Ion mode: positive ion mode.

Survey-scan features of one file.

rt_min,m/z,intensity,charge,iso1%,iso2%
1.52,216.950,2.8e3,-,-,-
1.52,101.950,2.3e3,-,-,-
1.52,301.918,2.1e3,-,-,-
1.52,461.808,2.1e3,-,-,-
1.53,279.910,2.2e3,-,-,-
1.54,216.083,2.3e3,-,-,-
1.55,241.995,2.4e3,-,-,-
1.56,255.942,9.4e3,-,-,-
1.57,172.999,3.8e3,-,-,-
1.58,239.966,3.5e3,-,-,-
1.58,177.952,3.8e3,-,-,-
1.59,271.920,2.2e3,-,-,-
1.59,307.904,2.0e3,-,-,-
1.59,241.999,2.2e3,-,-,-
1.60,275.984,2.7e3,-,-,-
1.60,258.979,2.5e3,-,-,-
1.62,220.169,2.2e3,-,-,-
1.63,271.913,2.4e3,-,-,-
1.64,254.997,4.0e3,-,-,-
1.65,236.992,2.6e3,-,-,-
1.66,307.907,2.1e3,-,-,-
1.67,325.919,2.7e3,-,-,-
1.67,282.907,2.5e3,1,17,-
1.69,173.078,1.1e4,-,-,-
1.69,255.942,9.6e3,-,-,-
1.69,255.945,9.5e3,-,-,-
1.69,274.965,4.8e3,-,-,-
1.69,254.997,4.1e3,-,-,-
1.69,173.929,2.0e3,-,-,-
1.70,185.559,3.6e3,-,-,-
1.70,189.053,2.2e3,-,-,-
1.71,145.001,4.7e3,-,-,-
1.71,357.077,3.2e3,-,-,-
1.71,259.974,2.0e3,-,-,-
1.71,162.007,5.6e3,-,-,-
1.71,190.004,2.2e3,-,-,-
1.72,290.086,2.3e3,-,-,-
1.72,118.122,9.6e3,-,-,-
1.72,152.054,4.2e3,-,-,-
1.72,338.948,3.7e3,-,-,-
1.72,194.150,3.4e3,-,-,-
1.72,220.169,2.8e3,-,-,-
1.73,108.536,5.0e3,-,-,-
1.73,241.995,2.5e3,-,-,-
1.74,130.016,4.0e3,-,-,-
1.74,204.045,4.0e3,-,-,-
1.74,308.954,3.3e3,-,-,-
1.74,200.995,2.6e3,-,-,-
1.74,172.999,3.4e3,-,-,-
1.75,275.984,3.0e3,-,-,-
1.77,79.018,1.1e4,-,-,-
1.77,250.077,3.8e3,-,-,-
1.77,147.989,2.9e3,-,-,-
1.77,334.026,2.1e3,-,-,-
1.78,112.050,1.9e3,-,-,-
1.78,291.052,8.9e3,-,-,-
1.78,159.027,5.1e3,-,-,-
1.78,293.075,4.6e3,1,13,-
1.78,422.746,2.6e3,2,45,-
1.78,387.712,2.4e3,2,45,-
1.78,178.997,2.2e3,-,-,-
1.79,271.916,2.6e3,-,-,-
1.79,920.278,4.2e3,2,80,-
1.79,250.080,3.8e3,-,-,-
1.79,188.057,2.7e3,-,-,-
1.79,241.999,2.4e3,-,-,-
1.80,920.270,3.9e3,2,85,-
1.80,258.130,3.1e3,-,-,-
1.80,453.121,2.2e3,1,17,-
1.80,241.995,2.4e3,-,-,-
1.81,257.975,1.1e4,1,21,-
1.82,285.667,5.3e3,2,34,-
1.82,420.902,2.2e3,-,-,-
1.82,412.255,4.9e3,1,24,-
1.82,570.324,2.7e3,1,31,-
1.82,297.111,2.6e3,-,-,-
1.82,417.202,2.2e3,2,45,-
1.83,297.105,2.8e3,-,-,-
1.83,275.984,2.6e3,-,-,-
1.84,216.083,2.0e3,-,-,-
1.85,192.065,3.5e3,-,-,-
1.85,321.107,2.0e3,-,-,-
1.85,255.942,1.1e4,-,-,-
1.86,351.165,6.2e3,2,40,-
1.86,370.137,2.2e3,-,-,-
1.86,167.011,8.0e3,-,-,-
1.86,349.713,4.0e3,2,41,-
1.86,244.216,2.2e3,-,-,-
1.87,630.085,5.2e3,1,19,-
1.87,271.670,3.6e3,-,-,-
1.87,668.027,2.3e3,-,-,-
1.87,560.341,2.2e3,1,28,-
1.87,334.519,2.1e3,-,-,-
1.87,338.047,1.9e3,-,-,-
1.87,136.061,7.7e3,-,-,-
1.87,327.059,6.6e3,-,-,-
1.87,346.033,6.6e3,2,25,-
1.87,280.674,5.7e3,2,34,-
1.87,355.038,5.5e3,2,22,-
1.87,542.067,5.4e3,1,17,-
1.87,239.966,4.2e3,-,-,-
1.87,653.112,4.0e3,1,24,-
1.87,271.920,2.7e3,-,-,-
1.87,388.009,2.3e3,2,35,-
1.87,299.649,2.1e3,-,-,-
1.88,112.050,4.8e3,-,-,-
1.88,124.086,2.8e3,-,-,-
1.88,152.057,9.4e3,-,-,-
1.88,354.030,6.3e3,2,26,-
1.88,669.106,5.4e3,1,19,-
1.88,153.040,3.8e3,-,-,-
1.88,182.985,2.6e3,-,-,-
1.88,335.056,2.1e3,-,-,-
1.89,479.580,5.2e3,2,40,-
1.89,247.167,3.4e3,-,-,-
1.89,357.081,2.0e3,-,-,-
1.89,498.554,2.9e3,2,45,-
1.89,254.161,2.8e3,-,-,-
1.89,416.730,2.7e3,2,53,-
1.89,391.672,2.3e3,-,-,-
1.89,490.270,2.1e3,-,-,-
1.89,504.286,2.0e3,-,-,-
1.89,358.700,2.0e3,-,-,-
1.89,992.797,2.0e3,-,-,-
1.90,716.390,3.6e3,-,-,-
1.90,493.290,3.3e3,2,49,-
1.90,407.237,3.3e3,2,42,-
1.90,738.372,3.2e3,-,-,-
1.90,497.276,3.1e3,2,49,-
1.90,486.285,5.3e3,2,50,-
1.90,654.095,3.8e3,-,-,-
1.91,263.071,1.1e4,-,-,-
1.91,302.000,7.3e3,-,-,-
1.91,245.061,4.8e3,-,-,-
1.91,272.021,4.5e3,-,-,-
1.91,174.015,3.0e3,-,-,-
1.91,377.049,2.7e3,1,28,-
1.91,393.027,2.7e3,-,-,-
1.91,336.023,2.5e3,-,-,-
1.91,293.098,2.1e3,-,-,-
1.91,102.046,1.1e4,-,-,-
1.91,91.054,9.4e3,1,9,-
1.91,204.035,8.8e3,-,-,-
1.91,119.071,8.1e3,-,-,-
1.91,453.066,6.6e3,1,19,-
1.91,234.059,6.6e3,-,-,-
1.91,188.067,6.5e3,-,-,-
1.91,572.135,6.3e3,1,32,-
1.91,93.070,5.9e3,1,11,-
1.91,77.038,4.9e3,-,-,-
1.91,352.001,4.4e3,-,-,-
1.91,391.092,4.1e3,-,-,-
1.91,621.332,3.0e3,-,-,-
1.91,210.051,2.8e3,-,-,-
1.91,117.057,2.7e3,-,-,-
1.91,534.192,2.5e3,-,-,-
1.91,388.086,2.4e3,-,-,-
1.91,222.043,2.2e3,-,-,-
1.92,310.177,2.9e3,-,-,-
1.92,992.299,2.7e3,-,-,-
1.92,266.013,2.4e3,-,-,-
1.92,246.202,2.4e3,-,-,-
1.92,107.048,2.2e3,-,-,-
1.92,281.113,3.5e3,-,-,-
1.93,314.184,2.3e3,2,40,-
1.93,479.288,8.0e3,2,46,-
1.93,465.273,2.0e3,-,-,-
1.94,336.069,6.7e3,-,-,-
1.94,490.281,6.6e3,2,57,-
1.94,421.759,2.9e3,2,54,-
1.94,472.281,1.1e4,2,53,-
1.94,494.262,4.7e3,2,52,-
1.94,244.165,3.8e3,-,-,-
1.94,236.989,2.3e3,-,-,-
1.94,357.246,2.2e3,-,-,-
1.94,357.083,1.9e3,-,-,-
1.95,491.262,3.3e3,2,60,-
1.95,502.247,2.5e3,2,58,-
1.95,505.255,2.2e3,-,-,-
1.96,364.706,2.8e3,-,-,-
1.96,285.165,2.8e3,-,-,-
1.96,271.913,2.7e3,-,-,-
1.96,480.255,2.0e3,-,-,-
1.97,240.102,9.9e3,1,15,-
1.97,262.083,4.0e3,-,-,-
1.97,398.177,2.2e3,-,-,-
1.97,342.166,1.9e3,-,-,-
1.97,250.090,7.5e3,-,-,-
1.97,263.593,3.9e3,-,-,-
1.97,357.077,2.1e3,-,-,-
1.97,216.083,2.1e3,-,-,-
1.98,409.894,5.1e3,3,58,-
1.98,515.322,3.2e3,-,-,-
1.98,574.133,2.2e3,-,-,-
1.98,328.697,4.9e3,2,41,-
1.98,305.085,4.9e3,1,15,-
1.98,236.992,2.9e3,-,-,-
1.98,270.821,2.9e3,-,-,-
1.99,408.222,1.1e4,2,39,-
1.99,487.238,9.2e3,2,51,-
